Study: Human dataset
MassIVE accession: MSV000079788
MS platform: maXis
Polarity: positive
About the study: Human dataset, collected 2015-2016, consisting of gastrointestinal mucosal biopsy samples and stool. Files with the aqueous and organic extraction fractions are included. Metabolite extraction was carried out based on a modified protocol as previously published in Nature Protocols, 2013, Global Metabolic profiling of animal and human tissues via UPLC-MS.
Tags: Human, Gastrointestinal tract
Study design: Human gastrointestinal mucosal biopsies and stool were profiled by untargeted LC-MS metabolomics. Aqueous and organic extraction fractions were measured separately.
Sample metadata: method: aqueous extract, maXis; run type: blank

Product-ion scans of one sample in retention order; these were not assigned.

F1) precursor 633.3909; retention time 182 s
mz 146.081 intensity 6 | mz 175.121 intensity 9 | mz 177.098 intensity 9 | mz 199.193 intensity 9 | mz 209.110 intensity 6 | mz 213.098 intensity 6 | mz 234.134 intensity 7 | mz 249.180 intensity 7 | mz 283.253 intensity 6 | mz 303.146 intensity 7 | mz 317.151 intensity 7 | mz 317.261 intensity 6 | mz 343.184 intensity 8 | mz 388.264 intensity 7 | mz 422.261 intensity 6 | mz 453.321 intensity 8 | mz 473.256 intensity 6 | mz 540.165 intensity 6 | mz 580.851 intensity 6 | mz 591.336 intensity 7 | mz 620.104 intensity 6 | mz 621.378 intensity 9 | mz 622.378 intensity 8 | mz 629.723 intensity 8 | mz 630.415 intensity 8 | mz 630.867 intensity 7 | mz 631.409 intensity 8 | mz 633.394 intensity 100

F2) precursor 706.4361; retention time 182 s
mz 99.076 intensity 7 | mz 117.082 intensity 13 | mz 133.075 intensity 13 | mz 148.102 intensity 6 | mz 177.098 intensity 10 | mz 178.105 intensity 7 | mz 191.108 intensity 10 | mz 208.108 intensity 8 | mz 226.748 intensity 7 | mz 263.165 intensity 6 | mz 359.185 intensity 10 | mz 373.191 intensity 10 | mz 376.214 intensity 7 | mz 431.232 intensity 8 | mz 453.322 intensity 7 | mz 460.769 intensity 7 | mz 563.322 intensity 9 | mz 607.349 intensity 12 | mz 608.342 intensity 10 | mz 659.406 intensity 7 | mz 659.692 intensity 7 | mz 683.747 intensity 7 | mz 702.761 intensity 7 | mz 703.086 intensity 10 | mz 703.414 intensity 8 | mz 703.475 intensity 21 | mz 704.452 intensity 8 | mz 706.438 intensity 100

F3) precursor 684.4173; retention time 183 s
mz 103.064 intensity 6 | mz 115.071 intensity 7 | mz 124.072 intensity 6 | mz 141.150 intensity 7 | mz 173.104 intensity 6 | mz 174.059 intensity 6 | mz 184.871 intensity 7 | mz 199.077 intensity 9 | mz 203.082 intensity 6 | mz 213.100 intensity 6 | mz 240.085 intensity 6 | mz 250.167 intensity 8 | mz 257.224 intensity 7 | mz 299.132 intensity 6 | mz 532.804 intensity 9 | mz 547.304 intensity 7 | mz 603.370 intensity 7 | mz 667.726 intensity 6 | mz 681.527 intensity 6 | mz 681.749 intensity 7 | mz 681.817 intensity 9 | mz 682.068 intensity 12 | mz 682.308 intensity 7 | mz 682.417 intensity 25 | mz 682.495 intensity 6 | mz 682.731 intensity 9 | mz 682.768 intensity 8 | mz 684.415 intensity 100

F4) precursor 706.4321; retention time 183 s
mz 117.082 intensity 9 | mz 133.074 intensity 13 | mz 177.097 intensity 9 | mz 191.112 intensity 10 | mz 221.154 intensity 6 | mz 228.151 intensity 9 | mz 268.207 intensity 6 | mz 271.130 intensity 7 | mz 287.235 intensity 7 | mz 309.262 intensity 6 | mz 339.245 intensity 6 | mz 383.136 intensity 6 | mz 403.194 intensity 7 | mz 551.287 intensity 9 | mz 582.855 intensity 6 | mz 607.344 intensity 7 | mz 639.946 intensity 6 | mz 648.399 intensity 7 | mz 663.470 intensity 7 | mz 682.414 intensity 8 | mz 682.746 intensity 9 | mz 692.399 intensity 6 | mz 702.752 intensity 8 | mz 703.078 intensity 7 | mz 703.421 intensity 6 | mz 703.484 intensity 13 | mz 704.497 intensity 12 | mz 706.431 intensity 100

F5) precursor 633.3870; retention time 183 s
mz 102.059 intensity 8 | mz 117.081 intensity 6 | mz 168.066 intensity 7 | mz 177.098 intensity 6 | mz 203.082 intensity 7 | mz 204.066 intensity 6 | mz 205.126 intensity 7 | mz 219.143 intensity 7 | mz 229.195 intensity 6 | mz 258.172 intensity 8 | mz 306.871 intensity 6 | mz 316.194 intensity 8 | mz 318.197 intensity 7 | mz 341.012 intensity 7 | mz 469.249 intensity 7 | mz 591.013 intensity 12 | mz 614.421 intensity 7 | mz 629.703 intensity 6 | mz 630.040 intensity 10 | mz 630.708 intensity 6 | mz 631.359 intensity 9 | mz 633.388 intensity 100

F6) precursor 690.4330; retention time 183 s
mz 159.959 intensity 13 | mz 161.104 intensity 15 | mz 165.068 intensity 12 | mz 175.049 intensity 12 | mz 177.099 intensity 16 | mz 180.092 intensity 12 | mz 199.075 intensity 21 | mz 199.188 intensity 15 | mz 235.021 intensity 12 | mz 284.794 intensity 16 | mz 306.841 intensity 15 | mz 355.125 intensity 12 | mz 387.213 intensity 11 | mz 394.731 intensity 20 | mz 453.319 intensity 13 | mz 472.302 intensity 13 | mz 567.338 intensity 12 | mz 605.330 intensity 13 | mz 619.338 intensity 14 | mz 649.338 intensity 13 | mz 654.898 intensity 13 | mz 672.600 intensity 12 | mz 687.401 intensity 19 | mz 687.411 intensity 15 | mz 687.757 intensity 18 | mz 688.059 intensity 17 | mz 688.404 intensity 27 | mz 690.434 intensity 100

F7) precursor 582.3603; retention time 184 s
mz 164.973 intensity 12 | mz 167.046 intensity 13 | mz 202.103 intensity 12 | mz 203.073 intensity 16 | mz 239.116 intensity 21 | mz 249.022 intensity 19 | mz 265.162 intensity 12 | mz 271.191 intensity 14 | mz 273.148 intensity 13 | mz 315.148 intensity 15 | mz 337.092 intensity 16 | mz 349.159 intensity 12 | mz 380.208 intensity 13 | mz 387.263 intensity 12 | mz 398.186 intensity 12 | mz 439.750 intensity 12 | mz 484.273 intensity 12 | mz 489.202 intensity 12 | mz 492.571 intensity 13 | mz 545.923 intensity 13 | mz 547.322 intensity 14 | mz 579.311 intensity 16 | mz 580.338 intensity 12 | mz 580.372 intensity 12 | mz 580.675 intensity 38 | mz 582.360 intensity 100

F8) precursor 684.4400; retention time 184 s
mz 117.084 intensity 8 | mz 124.074 intensity 6 | mz 141.157 intensity 8 | mz 144.069 intensity 6 | mz 147.101 intensity 6 | mz 160.050 intensity 6 | mz 175.130 intensity 8 | mz 192.128 intensity 7 | mz 199.199 intensity 7 | mz 201.115 intensity 6 | mz 205.082 intensity 7 | mz 315.170 intensity 6 | mz 343.201 intensity 8 | mz 351.196 intensity 8 | mz 453.332 intensity 7 | mz 515.408 intensity 6 | mz 521.274 intensity 6 | mz 622.403 intensity 6 | mz 638.727 intensity 10 | mz 639.400 intensity 8 | mz 681.439 intensity 8 | mz 682.097 intensity 9 | mz 682.443 intensity 32 | mz 682.534 intensity 7 | mz 682.763 intensity 16 | mz 682.800 intensity 10 | mz 684.439 intensity 100

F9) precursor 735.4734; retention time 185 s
mz 133.078 intensity 8 | mz 141.158 intensity 6 | mz 166.078 intensity 4 | mz 177.106 intensity 8 | mz 188.094 intensity 5 | mz 189.104 intensity 5 | mz 215.190 intensity 8 | mz 221.150 intensity 6 | mz 232.107 intensity 5 | mz 256.190 intensity 5 | mz 257.236 intensity 5 | mz 274.157 intensity 4 | mz 307.087 intensity 6 | mz 315.865 intensity 5 | mz 345.204 intensity 5 | mz 387.215 intensity 5 | mz 431.230 intensity 5 | mz 446.262 intensity 6 | mz 457.289 intensity 5 | mz 561.327 intensity 4 | mz 688.425 intensity 5 | mz 707.434 intensity 5 | mz 717.427 intensity 6 | mz 732.440 intensity 15 | mz 732.782 intensity 12 | mz 733.110 intensity 10 | mz 733.477 intensity 7 | mz 735.472 intensity 100

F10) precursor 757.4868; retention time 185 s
mz 75.919 intensity 7 | mz 117.086 intensity 7 | mz 124.073 intensity 7 | mz 133.078 intensity 10 | mz 141.968 intensity 7 | mz 163.090 intensity 7 | mz 173.090 intensity 7 | mz 199.080 intensity 10 | mz 199.193 intensity 10 | mz 228.166 intensity 12 | mz 287.174 intensity 8 | mz 361.205 intensity 9 | mz 382.752 intensity 7 | mz 386.233 intensity 7 | mz 399.752 intensity 7 | mz 418.678 intensity 8 | mz 647.887 intensity 7 | mz 658.075 intensity 7 | mz 673.029 intensity 7 | mz 691.450 intensity 12 | mz 702.763 intensity 7 | mz 704.109 intensity 8 | mz 715.426 intensity 7 | mz 749.313 intensity 9 | mz 755.433 intensity 12 | mz 755.469 intensity 12 | mz 755.812 intensity 16 | mz 757.488 intensity 100

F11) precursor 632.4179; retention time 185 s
mz 117.088 intensity 13 | mz 118.087 intensity 8 | mz 133.078 intensity 17 | mz 144.066 intensity 8 | mz 160.050 intensity 9 | mz 161.108 intensity 8 | mz 192.125 intensity 8 | mz 192.147 intensity 8 | mz 228.160 intensity 9 | mz 247.202 intensity 8 | mz 266.150 intensity 8 | mz 272.180 intensity 8 | mz 287.252 intensity 10 | mz 302.076 intensity 8 | mz 389.234 intensity 13 | mz 395.291 intensity 15 | mz 410.236 intensity 8 | mz 489.323 intensity 8 | mz 493.281 intensity 9 | mz 585.061 intensity 9 | mz 585.710 intensity 9 | mz 610.374 intensity 15 | mz 616.893 intensity 8 | mz 629.058 intensity 11 | mz 629.728 intensity 20 | mz 630.058 intensity 18 | mz 630.404 intensity 10 | mz 632.414 intensity 100

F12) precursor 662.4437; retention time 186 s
mz 154.054 intensity 9 | mz 162.977 intensity 9 | mz 164.055 intensity 9 | mz 175.067 intensity 9 | mz 183.070 intensity 9 | mz 199.091 intensity 19 | mz 210.108 intensity 9 | mz 232.104 intensity 9 | mz 233.170 intensity 10 | mz 255.156 intensity 9 | mz 256.195 intensity 9 | mz 264.202 intensity 9 | mz 289.094 intensity 9 | mz 331.216 intensity 10 | mz 331.729 intensity 10 | mz 438.772 intensity 9 | mz 479.742 intensity 10 | mz 508.356 intensity 10 | mz 546.858 intensity 9 | mz 607.382 intensity 11 | mz 615.072 intensity 10 | mz 615.335 intensity 10 | mz 615.399 intensity 10 | mz 622.001 intensity 13 | mz 633.428 intensity 9 | mz 657.971 intensity 9 | mz 660.506 intensity 12 | mz 662.447 intensity 100

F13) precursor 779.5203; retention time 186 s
mz 117.086 intensity 11 | mz 133.087 intensity 8 | mz 142.164 intensity 9 | mz 177.109 intensity 26 | mz 193.773 intensity 9 | mz 204.075 intensity 8 | mz 235.148 intensity 8 | mz 240.103 intensity 8 | mz 274.167 intensity 8 | mz 286.212 intensity 8 | mz 293.716 intensity 8 | mz 301.220 intensity 8 | mz 315.231 intensity 17 | mz 331.200 intensity 8 | mz 350.200 intensity 9 | mz 351.343 intensity 8 | mz 377.217 intensity 8 | mz 417.239 intensity 12 | mz 431.250 intensity 10 | mz 495.300 intensity 8 | mz 531.818 intensity 8 | mz 712.486 intensity 8 | mz 726.541 intensity 9 | mz 742.005 intensity 8 | mz 776.282 intensity 8 | mz 776.480 intensity 8 | mz 777.540 intensity 12 | mz 779.517 intensity 100

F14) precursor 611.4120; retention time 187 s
mz 97.101 intensity 8 | mz 166.090 intensity 9 | mz 168.056 intensity 8 | mz 169.049 intensity 10 | mz 174.988 intensity 8 | mz 175.051 intensity 8 | mz 187.026 intensity 9 | mz 190.997 intensity 8 | mz 191.120 intensity 14 | mz 192.128 intensity 8 | mz 217.121 intensity 8 | mz 284.809 intensity 10 | mz 316.218 intensity 8 | mz 333.198 intensity 8 | mz 397.287 intensity 12 | mz 482.296 intensity 8 | mz 517.951 intensity 8 | mz 538.873 intensity 11 | mz 575.367 intensity 14 | mz 608.499 intensity 15 | mz 608.588 intensity 10 | mz 609.308 intensity 10 | mz 609.398 intensity 27 | mz 609.520 intensity 11 | mz 609.736 intensity 17 | mz 611.412 intensity 100

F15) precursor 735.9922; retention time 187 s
mz 133.083 intensity 11 | mz 153.078 intensity 9 | mz 171.174 intensity 9 | mz 186.103 intensity 8 | mz 189.076 intensity 10 | mz 199.197 intensity 16 | mz 221.130 intensity 10 | mz 229.210 intensity 10 | mz 237.146 intensity 9 | mz 245.171 intensity 10 | mz 247.045 intensity 8 | mz 255.154 intensity 10 | mz 343.912 intensity 12 | mz 359.735 intensity 9 | mz 374.323 intensity 9 | mz 387.233 intensity 9 | mz 439.747 intensity 9 | mz 445.262 intensity 12 | mz 559.316 intensity 9 | mz 669.442 intensity 9 | mz 678.100 intensity 9 | mz 683.433 intensity 15 | mz 711.849 intensity 9 | mz 732.472 intensity 11 | mz 733.905 intensity 13 | mz 734.025 intensity 14 | mz 734.389 intensity 9 | mz 735.991 intensity 100

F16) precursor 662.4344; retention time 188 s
mz 103.070 intensity 7 | mz 117.086 intensity 7 | mz 124.079 intensity 7 | mz 133.082 intensity 20 | mz 164.086 intensity 7 | mz 186.114 intensity 11 | mz 199.085 intensity 8 | mz 210.944 intensity 6 | mz 212.014 intensity 7 | mz 215.187 intensity 9 | mz 233.159 intensity 8 | mz 260.826 intensity 7 | mz 279.701 intensity 7 | mz 283.171 intensity 9 | mz 324.186 intensity 7 | mz 381.121 intensity 6 | mz 476.328 intensity 7 | mz 561.350 intensity 7 | mz 585.996 intensity 6 | mz 595.303 intensity 7 | mz 615.395 intensity 7 | mz 638.061 intensity 7 | mz 658.750 intensity 6 | mz 659.416 intensity 7 | mz 659.484 intensity 20 | mz 659.754 intensity 9 | mz 660.560 intensity 9 | mz 662.435 intensity 100

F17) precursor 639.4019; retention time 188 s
mz 102.062 intensity 28 | mz 124.077 intensity 28 | mz 131.103 intensity 28 | mz 148.102 intensity 27 | mz 155.097 intensity 29 | mz 166.085 intensity 30 | mz 166.121 intensity 30 | mz 173.090 intensity 46 | mz 184.888 intensity 38 | mz 191.022 intensity 27 | mz 195.007 intensity 30 | mz 219.085 intensity 33 | mz 227.122 intensity 41 | mz 257.185 intensity 28 | mz 284.803 intensity 32 | mz 307.093 intensity 28 | mz 371.230 intensity 40 | mz 375.216 intensity 38 | mz 400.894 intensity 34 | mz 419.325 intensity 28 | mz 429.139 intensity 28 | mz 445.259 intensity 30 | mz 565.823 intensity 30 | mz 592.418 intensity 32 | mz 595.742 intensity 32 | mz 637.377 intensity 30 | mz 639.400 intensity 100

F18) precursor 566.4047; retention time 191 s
mz 133.084 intensity 28 | mz 153.050 intensity 16 | mz 154.921 intensity 15 | mz 157.101 intensity 15 | mz 158.968 intensity 17 | mz 161.047 intensity 18 | mz 168.054 intensity 16 | mz 172.108 intensity 17 | mz 175.057 intensity 17 | mz 186.828 intensity 23 | mz 194.109 intensity 16 | mz 199.036 intensity 16 | mz 204.090 intensity 20 | mz 219.095 intensity 18 | mz 237.144 intensity 17 | mz 274.910 intensity 15 | mz 302.275 intensity 16 | mz 309.905 intensity 15 | mz 362.166 intensity 16 | mz 367.146 intensity 16 | mz 377.243 intensity 17 | mz 388.761 intensity 17 | mz 390.182 intensity 16 | mz 397.725 intensity 16 | mz 446.689 intensity 16 | mz 468.286 intensity 16 | mz 564.505 intensity 24 | mz 566.406 intensity 100

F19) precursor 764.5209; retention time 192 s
mz 136.077 intensity 11 | mz 141.161 intensity 11 | mz 142.161 intensity 11 | mz 162.012 intensity 13 | mz 175.130 intensity 17 | mz 177.114 intensity 11 | mz 191.127 intensity 12 | mz 205.142 intensity 12 | mz 210.115 intensity 13 | mz 244.156 intensity 12 | mz 315.854 intensity 12 | mz 345.254 intensity 13 | mz 369.255 intensity 13 | mz 370.226 intensity 12 | mz 386.730 intensity 12 | mz 452.087 intensity 11 | mz 468.286 intensity 11 | mz 468.901 intensity 11 | mz 472.826 intensity 11 | mz 491.780 intensity 11 | mz 612.769 intensity 12 | mz 640.438 intensity 11 | mz 679.556 intensity 12 | mz 722.151 intensity 11 | mz 748.535 intensity 11 | mz 762.587 intensity 13 | mz 762.885 intensity 12 | mz 764.527 intensity 100

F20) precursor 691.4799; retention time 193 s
mz 109.084 intensity 10 | mz 137.969 intensity 11 | mz 168.066 intensity 13 | mz 171.173 intensity 10 | mz 206.157 intensity 12 | mz 250.178 intensity 11 | mz 264.229 intensity 12 | mz 272.194 intensity 10 | mz 309.216 intensity 10 | mz 311.289 intensity 11 | mz 326.240 intensity 11 | mz 389.254 intensity 13 | mz 397.297 intensity 11 | mz 441.165 intensity 10 | mz 453.775 intensity 11 | mz 504.314 intensity 11 | mz 505.290 intensity 12 | mz 508.400 intensity 12 | mz 509.225 intensity 11 | mz 520.007 intensity 12 | mz 533.332 intensity 10 | mz 606.722 intensity 12 | mz 647.444 intensity 13 | mz 667.798 intensity 10 | mz 668.795 intensity 12 | mz 688.123 intensity 11 | mz 689.506 intensity 14 | mz 691.475 intensity 100

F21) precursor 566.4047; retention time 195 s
mz 130.997 intensity 18 | mz 150.970 intensity 17 | mz 160.984 intensity 25 | mz 162.055 intensity 18 | mz 163.132 intensity 14 | mz 170.994 intensity 15 | mz 175.065 intensity 17 | mz 177.119 intensity 15 | mz 182.995 intensity 15 | mz 183.081 intensity 18 | mz 189.010 intensity 14 | mz 192.112 intensity 15 | mz 207.031 intensity 15 | mz 219.910 intensity 14 | mz 228.079 intensity 17 | mz 230.919 intensity 14 | mz 239.125 intensity 17 | mz 239.153 intensity 19 | mz 331.267 intensity 17 | mz 386.739 intensity 17 | mz 387.762 intensity 16 | mz 422.977 intensity 15 | mz 465.901 intensity 14 | mz 504.169 intensity 17 | mz 511.817 intensity 14 | mz 522.339 intensity 14 | mz 550.279 intensity 14 | mz 566.405 intensity 100

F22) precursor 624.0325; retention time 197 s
mz 393.971 intensity 4 | mz 477.988 intensity 6 | mz 540.004 intensity 13 | mz 622.029 intensity 100

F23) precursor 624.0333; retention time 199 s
mz 475.993 intensity 4 | mz 477.988 intensity 5 | mz 540.006 intensity 12 | mz 558.016 intensity 5 | mz 622.029 intensity 100

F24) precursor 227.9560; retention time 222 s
mz 95.024 intensity 18 | mz 97.970 intensity 31 | mz 98.936 intensity 23 | mz 100.930 intensity 20 | mz 102.930 intensity 13 | mz 106.051 intensity 13 | mz 107.060 intensity 14 | mz 113.962 intensity 26 | mz 114.953 intensity 12 | mz 117.935 intensity 40 | mz 118.941 intensity 51 | mz 126.057 intensity 13 | mz 126.976 intensity 18 | mz 128.947 intensity 20 | mz 135.947 intensity 42 | mz 136.956 intensity 12 | mz 141.953 intensity 14 | mz 142.963 intensity 16 | mz 145.929 intensity 100 | mz 148.087 intensity 17 | mz 159.969 intensity 18 | mz 162.878 intensity 14 | mz 163.939 intensity 45 | mz 164.889 intensity 14 | mz 180.890 intensity 13 | mz 182.966 intensity 14 | mz 186.101 intensity 13 | mz 186.950 intensity 15

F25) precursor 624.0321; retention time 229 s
mz 477.988 intensity 6 | mz 540.004 intensity 13 | mz 558.014 intensity 5 | mz 622.029 intensity 100

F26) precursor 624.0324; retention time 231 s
mz 477.987 intensity 5 | mz 540.004 intensity 14 | mz 558.016 intensity 4 | mz 622.029 intensity 100

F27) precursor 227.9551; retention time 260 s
mz 96.960 intensity 17 | mz 97.969 intensity 24 | mz 100.931 intensity 54 | mz 105.933 intensity 26 | mz 106.008 intensity 14 | mz 117.935 intensity 37 | mz 118.940 intensity 59 | mz 118.960 intensity 26 | mz 126.965 intensity 22 | mz 128.939 intensity 35 | mz 135.943 intensity 39 | mz 141.959 intensity 45 | mz 143.928 intensity 26 | mz 145.929 intensity 100 | mz 148.087 intensity 15 | mz 151.097 intensity 13 | mz 156.890 intensity 17 | mz 156.978 intensity 13 | mz 157.016 intensity 14 | mz 159.009 intensity 14 | mz 163.939 intensity 65 | mz 164.939 intensity 14 | mz 166.878 intensity 14 | mz 166.921 intensity 15 | mz 172.081 intensity 16 | mz 181.952 intensity 23 | mz 189.879 intensity 15 | mz 212.046 intensity 14

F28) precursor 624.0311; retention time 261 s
mz 477.987 intensity 5 | mz 540.004 intensity 11 | mz 622.029 intensity 100

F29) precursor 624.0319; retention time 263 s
mz 477.988 intensity 5 | mz 540.005 intensity 11 | mz 622.029 intensity 100

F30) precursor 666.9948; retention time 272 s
mz 540.000 intensity 12 | mz 622.026 intensity 100 | mz 623.026 intensity 18 | mz 624.030 intensity 4
